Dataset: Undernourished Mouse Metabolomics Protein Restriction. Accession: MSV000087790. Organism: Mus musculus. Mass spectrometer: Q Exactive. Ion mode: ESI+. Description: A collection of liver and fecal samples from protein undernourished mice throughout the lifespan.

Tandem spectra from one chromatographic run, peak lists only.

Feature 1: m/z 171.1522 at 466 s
LARGE (above 15% of base peak): 89.0724 / 72.0456 / 171.1519 / 83.0868 / 55.0555
SMALL (below 15%): 100.1137

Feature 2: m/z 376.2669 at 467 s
LARGE (above 15% of base peak): 151.0778 / 376.2663 / 150.0700 / 191.1097
SMALL (below 15%): 358.2555 / 123.0823 / 122.0746 / 187.1146 / 189.0940 / 95.0870 / 152.0858 / 330.2616 / 135.0831 / 173.0989

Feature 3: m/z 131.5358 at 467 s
LARGE (above 15% of base peak): 86.0978 / 88.0057 / 97.0111
SMALL (below 15%): 115.9661 / 69.0710 / 89.1168 / 79.0000

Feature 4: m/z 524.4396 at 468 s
LARGE (above 15% of base peak): 165.0937 / 443.3597 / 81.0712 / 425.3474 / 95.0871
SMALL (below 15%): 109.1027 / 205.1253 / 69.0711 / 149.0985 / 93.0714 / 203.1100 / 163.0776 / 137.0979 / 119.0879 / 191.1101 / 137.1341 / 55.0555 / 107.0869 / 83.0866

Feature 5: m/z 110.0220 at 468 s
LARGE (above 15% of base peak): 87.0054 / 78.0000
SMALL (below 15%): 96.0108

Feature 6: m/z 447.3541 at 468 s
LARGE (above 15% of base peak): 149.0985 / 151.0778 / 191.1096 / 177.0935
SMALL (below 15%): 95.0869 / 205.1257 / 81.0712 / 69.0710 / 411.3685 / 123.0824 / 167.0733 / 135.0826 / 429.3427 / 189.1306 / 55.0554 / 109.1028 / 67.0553 / 123.1187

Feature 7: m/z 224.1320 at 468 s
LARGE (above 15% of base peak): 224.1315 / 113.9655 / 93.0714 / 159.9718 / 141.9609 / 165.0573 / 97.9703 / 121.0666 / 79.0554 / 56.9434 / 72.9383 / 131.9761 / 91.0557
SMALL (below 15%): 58.0663 / 155.9771 / 200.9750 / 60.0819 / 177.9594 / 119.0510 / 95.0506 / 74.9541 / 90.9492 / 114.9502 / 102.9499 / 156.9850

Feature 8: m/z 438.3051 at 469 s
LARGE (above 15% of base peak): 266.2881 / 438.3046 / 284.2990 / 420.2935 / 84.0821
SMALL (below 15%): 69.0710 / 55.0554 / 98.9857 / 155.0129 / 57.0710 / 83.0867 / 56.0506 / 67.0554 / 58.0663 / 81.0712 / 95.0872 / 420.2403

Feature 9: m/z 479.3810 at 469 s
LARGE (above 15% of base peak): 165.0936 / 81.0712 / 69.0710
SMALL (below 15%): 95.0870 / 443.3605 / 425.3473 / 149.0984 / 109.1028 / 205.1262 / 67.0553 / 119.0877 / 203.1107 / 55.0553 / 83.0867 / 123.1188 / 121.1031 / 166.0969 / 91.0561 / 97.1027 / 107.0872 / 239.2089 / 115.1379 / 93.0711

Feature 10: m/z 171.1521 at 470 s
LARGE (above 15% of base peak): 89.0723 / 171.1520 / 72.0456 / 83.0868 / 55.0554
SMALL (below 15%): 100.1135

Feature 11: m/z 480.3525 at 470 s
LARGE (above 15% of base peak): 480.3524 / 104.1087 / 86.0978 / 125.0018 / 184.0763 / 60.0819 / 149.0985
SMALL (below 15%): 165.0938 / 181.0293 / 240.1030 / 71.0740 / 98.9858 / 81.0710 / 166.0972 / 95.0868

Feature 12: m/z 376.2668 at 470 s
LARGE (above 15% of base peak): 151.0777 / 376.2666 / 191.1095 / 150.0697 / 358.2562
SMALL (below 15%): 189.0942 / 123.0819 / 175.0782 / 122.0749 / 176.0209 / 104.9221 / 141.9896

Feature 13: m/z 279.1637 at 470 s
LARGE (above 15% of base peak): 149.0257
SMALL (below 15%): 219.0605 / 201.0492 / 57.0710 / 121.0303

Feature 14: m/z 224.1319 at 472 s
LARGE (above 15% of base peak): 224.1315 / 113.9655 / 93.0714 / 159.9717 / 141.9609 / 165.0572 / 121.0668 / 56.9434 / 79.0554 / 97.9703 / 131.9762 / 91.0557 / 72.9383 / 58.0663
SMALL (below 15%): 155.9771 / 200.9750 / 60.0820 / 177.9593 / 119.0509 / 114.9499 / 182.9881 / 95.0505 / 90.9489

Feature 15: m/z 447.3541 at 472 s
LARGE (above 15% of base peak): 149.0985 / 151.0777 / 191.1096
SMALL (below 15%): 95.0870 / 177.0936 / 81.0712 / 205.1260 / 123.0822 / 93.0713 / 121.1032 / 67.0554 / 135.0826

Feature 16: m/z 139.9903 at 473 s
LARGE (above 15% of base peak): 116.9737 / 58.0663 / 57.9359 / 83.0617
SMALL (below 15%): 70.0663 / 55.0302 / 72.0819 / 123.0934 / 97.0781

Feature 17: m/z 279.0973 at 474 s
LARGE (above 15% of base peak): 279.0972 / 149.0257 / 219.0603 / 201.0499
SMALL (below 15%): 204.0467 / 124.0887 / 57.0710 / 173.0543 / 91.0557 / 156.0134 / 108.0462 / 92.0508 / 105.0718 / 117.0712 / 81.0711 / 67.0555

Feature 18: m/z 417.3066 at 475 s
LARGE (above 15% of base peak): 165.0936 / 399.2962 / 417.3052 / 149.0984 / 81.0711
SMALL (below 15%): 177.0938 / 191.1093 / 205.1251 / 95.0870 / 69.0710 / 93.0714 / 107.0874 / 137.0983 / 67.0553 / 203.1104 / 109.1028 / 83.0867 / 381.2841 / 55.0553 / 121.1030 / 175.1144 / 135.1191 / 163.1137 / 97.0663 / 91.0556 / 217.1246 / 119.0869

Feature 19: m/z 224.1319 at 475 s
LARGE (above 15% of base peak): 113.9655 / 224.1317 / 93.0714 / 159.9717 / 141.9609 / 165.0573 / 97.9703 / 121.0667 / 56.9434 / 79.0555 / 131.9763 / 72.9383 / 91.0557
SMALL (below 15%): 155.9775 / 200.9755 / 58.0663 / 119.0510 / 177.9594 / 60.0819 / 95.0508 / 90.9490 / 103.0561

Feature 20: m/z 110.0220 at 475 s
LARGE (above 15% of base peak): 87.0055 / 78.0000
SMALL (below 15%): 96.0109

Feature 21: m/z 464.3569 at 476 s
LARGE (above 15% of base peak): 151.0778 / 464.3594 / 150.0699 / 446.3476 / 191.1096 / 428.3347
SMALL (below 15%): 149.0985 / 123.0824 / 95.0871 / 152.0857 / 122.0744 / 388.3032 / 107.0508 / 416.3341

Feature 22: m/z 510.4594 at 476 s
LARGE (above 15% of base peak): 149.0986 / 411.3680
SMALL (below 15%): 151.0776 / 429.3773 / 189.1304 / 150.1020 / 95.0871

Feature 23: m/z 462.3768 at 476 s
LARGE (above 15% of base peak): 165.0938 / 444.3671 / 164.0863 / 149.0983 / 151.0776 / 426.3581 / 81.0710 / 95.0869
SMALL (below 15%): 197.0840 / 203.1100 / 69.0710 / 205.1261 / 137.0981 / 191.1098 / 67.0553 / 107.0873 / 166.0977 / 136.0905 / 409.3152 / 109.1031 / 55.0554 / 121.1031 / 121.0667 / 290.7659 / 93.0711 / 56.0076 / 87.0389 / 167.0736 / 147.1198 / 135.1190 / 119.0871 / 63.0620

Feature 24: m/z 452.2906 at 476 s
LARGE (above 15% of base peak): 162.0245 / 74.0072 / 120.0135 / 95.0870 / 81.0713 / 138.0241 / 109.1028 / 120.9972 / 67.0553 / 93.0713 / 180.0352 / 107.0872
SMALL (below 15%): 92.0176 / 135.1192 / 69.0711 / 79.0554 / 149.1344 / 123.1192 / 121.1031 / 102.9866 / 181.7782 / 96.8907 / 161.1352 / 83.0863 / 226.2048

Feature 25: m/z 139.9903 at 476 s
LARGE (above 15% of base peak): 116.9738 / 58.0663 / 57.9359 / 83.0617 / 70.0662
SMALL (below 15%): 111.9704 / 69.0712 / 55.0300 / 72.0820 / 123.0934 / 100.0285 / 81.9473

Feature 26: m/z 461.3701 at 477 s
LARGE (above 15% of base peak): 165.0937 / 69.0711 / 81.0711 / 95.0869 / 109.1029 / 55.0554 / 443.3590 / 149.0989
SMALL (below 15%): 83.0867 / 425.3470 / 151.0777 / 205.1263 / 57.0711 / 203.1105 / 79.0556 / 187.1151 / 135.0825 / 121.1034 / 107.0870 / 105.0717 / 189.0943 / 191.1101 / 123.1190 / 119.0873 / 177.0933 / 175.1150 / 219.1410 / 91.0556 / 131.0887 / 69.0743 / 227.0789

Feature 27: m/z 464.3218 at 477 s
LARGE (above 15% of base peak): 151.0778 / 446.3504 / 150.0700 / 191.1097 / 428.3326
SMALL (below 15%): 292.3042 / 123.0825 / 95.0870 / 310.3150 / 149.0985 / 152.0859 / 388.3028 / 81.0712 / 122.0747 / 416.3356 / 67.0554

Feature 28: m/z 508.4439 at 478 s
LARGE (above 15% of base peak): 149.0985 / 427.3641 / 104.1086
SMALL (below 15%): 165.0936 / 445.3366 / 86.0976

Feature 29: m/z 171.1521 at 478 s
LARGE (above 15% of base peak): 72.0456 / 171.1519 / 89.0723 / 83.0868 / 55.0553
SMALL (below 15%): 113.1091 / 100.1135

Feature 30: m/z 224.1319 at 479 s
LARGE (above 15% of base peak): 224.1317 / 113.9656 / 93.0714 / 159.9718 / 141.9609 / 165.0573 / 97.9704 / 56.9434 / 79.0555 / 121.0667 / 91.0556 / 72.9383 / 131.9766
SMALL (below 15%): 200.9753 / 58.0663 / 155.9772 / 177.9591 / 60.0819 / 119.0511 / 156.9853 / 95.0508 / 90.9492 / 114.9502 / 96.9394 / 182.9887 / 159.9495

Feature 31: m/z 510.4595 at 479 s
LARGE (above 15% of base peak): 149.0985
SMALL (below 15%): 411.3687 / 165.0936 / 151.0779 / 429.3786 / 81.0711

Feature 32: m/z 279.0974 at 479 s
LARGE (above 15% of base peak): 279.0974 / 149.0258 / 219.0604 / 201.0494
SMALL (below 15%): 204.0473 / 124.0889 / 156.0135 / 108.0461 / 92.0509 / 91.0555 / 173.0535 / 57.0711 / 105.0713 / 117.0716 / 121.0304 / 155.0871

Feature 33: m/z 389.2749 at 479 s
LARGE (above 15% of base peak): 165.0937 / 371.2634 / 69.0712 / 205.1256 / 149.0987
SMALL (below 15%): 81.0712 / 389.2739 / 203.1095 / 55.0554 / 137.0990 / 95.0872 / 343.2680 / 177.0940 / 109.1031 / 107.0874 / 83.0868 / 191.1096 / 163.1144 / 175.1145 / 93.0713 / 199.1160 / 151.0774 / 121.1028 / 325.2570 / 97.1029 / 189.0940 / 135.0826 / 217.1258 / 119.0873 / 231.1411 / 79.0555

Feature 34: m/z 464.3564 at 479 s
LARGE (above 15% of base peak): 151.0779 / 310.3147 / 292.3043 / 165.0933 / 446.3085 / 81.0711 / 67.0554 / 149.0987 / 95.0870 / 191.1098 / 428.3745 / 84.0821
SMALL (below 15%): 93.0713 / 69.0709 / 446.3561 / 70.0663 / 79.0554 / 98.9857 / 150.0705 / 428.3264 / 55.0553 / 58.0662 / 109.1029 / 167.0729 / 249.8571 / 97.1027 / 352.2697 / 155.0130 / 121.0675 / 282.8127 / 56.0503 / 54.9644 / 59.0750

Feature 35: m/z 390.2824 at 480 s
LARGE (above 15% of base peak): 165.0937 / 390.2820 / 164.0858
SMALL (below 15%): 136.0905 / 137.0983 / 372.2708 / 121.0668 / 205.1255 / 344.2756 / 177.0937 / 137.0618 / 109.1030

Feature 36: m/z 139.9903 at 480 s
LARGE (above 15% of base peak): 98.0728 / 122.0732 / 99.0568 / 116.9738 / 58.0663 / 58.0299
SMALL (below 15%): 57.9360 / 83.0616 / 70.0662 / 123.0939 / 97.0775 / 71.0616

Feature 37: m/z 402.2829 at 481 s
LARGE (above 15% of base peak): 151.0778 / 402.2822 / 150.0703
SMALL (below 15%): 123.0829 / 191.1096 / 384.2703 / 95.0870 / 164.0859 / 250.8888 / 122.0744 / 135.0826

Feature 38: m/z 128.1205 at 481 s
LARGE (above 15% of base peak): 111.0935 / 70.0663 / 85.0774
SMALL (below 15%): 128.1203 / 59.0615

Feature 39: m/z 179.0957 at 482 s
LARGE (above 15% of base peak): 137.0844 / 179.0957 / 95.0619

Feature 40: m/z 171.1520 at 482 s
LARGE (above 15% of base peak): 171.1519 / 89.0723 / 72.0455 / 83.0868 / 55.0554
